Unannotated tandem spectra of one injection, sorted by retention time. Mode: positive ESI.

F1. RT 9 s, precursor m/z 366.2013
(88.113,39)
(181.058,3)
(201.045,9)
(223.110,10)
(279.093,100)
(279.180,4)
(282.180,7)
(306.160,3)
(324.188,3)
(349.294,4)
(366.197,38)

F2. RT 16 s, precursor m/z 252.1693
(88.109,14)
(101.057,8)
(102.124,46)
(109.035,13)
(126.060,17)
(150.021,11)
(151.080,19)
(168.105,32)
(169.090,13)
(179.097,14)
(210.114,12)
(210.151,30)
(235.104,7)
(235.159,100)

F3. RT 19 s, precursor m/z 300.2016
(88.109,16)
(89.056,10)
(100.108,5)
(102.123,5)
(130.933,5)
(133.081,13)
(177.107,7)
(187.993,5)
(247.125,5)
(265.168,11)
(282.196,6)
(283.104,8)
(283.164,100)
(283.250,13)

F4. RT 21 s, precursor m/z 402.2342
(186.999,20)
(222.124,30)
(238.088,26)
(260.126,27)
(282.137,28)
(314.174,43)
(319.140,38)
(320.049,32)
(320.155,23)
(342.107,35)
(342.172,33)
(367.279,24)
(385.213,27)
(402.239,100)

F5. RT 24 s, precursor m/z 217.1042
(98.975,1)
(99.045,1)
(135.002,12)
(155.071,2)
(157.016,2)
(157.100,1)
(173.083,1)
(181.139,2)
(182.130,2)
(200.102,1)
(200.131,1)
(200.146,4)
(200.171,1)
(217.105,100)

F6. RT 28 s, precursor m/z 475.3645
(88.077,3)
(88.113,68)
(89.117,18)
(100.113,8)
(302.189,3)
(376.260,100)
(475.362,100)

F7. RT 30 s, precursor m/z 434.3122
(59.063,11)
(105.072,2)
(106.073,1)
(107.084,1)
(119.085,1)
(120.091,1)
(121.065,1)
(135.079,1)
(269.128,1)
(376.261,2)
(388.185,1)
(389.188,6)
(417.218,6)
(434.314,100)

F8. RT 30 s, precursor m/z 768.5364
(376.260,100)
(393.287,83)
(751.513,24)
(768.539,23)

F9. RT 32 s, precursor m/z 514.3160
(55.059,1)
(83.087,1)
(100.113,13)
(119.086,7)
(135.081,1)
(139.124,1)
(281.138,2)
(415.211,14)
(512.685,1)
(514.315,100)

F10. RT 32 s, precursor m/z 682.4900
(234.148,10)
(307.238,100)
(409.158,11)
(682.486,49)

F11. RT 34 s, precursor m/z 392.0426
(149.023,74)
(150.028,21)
(167.034,5)
(168.041,9)
(271.939,24)
(272.123,9)
(292.175,12)
(302.887,6)
(308.202,14)
(374.245,57)
(375.235,10)
(375.256,26)
(375.276,10)
(376.258,100)

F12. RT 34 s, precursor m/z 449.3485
(74.099,12)
(376.260,12)
(432.215,1)
(449.349,100)

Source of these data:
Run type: pooled QC
Project: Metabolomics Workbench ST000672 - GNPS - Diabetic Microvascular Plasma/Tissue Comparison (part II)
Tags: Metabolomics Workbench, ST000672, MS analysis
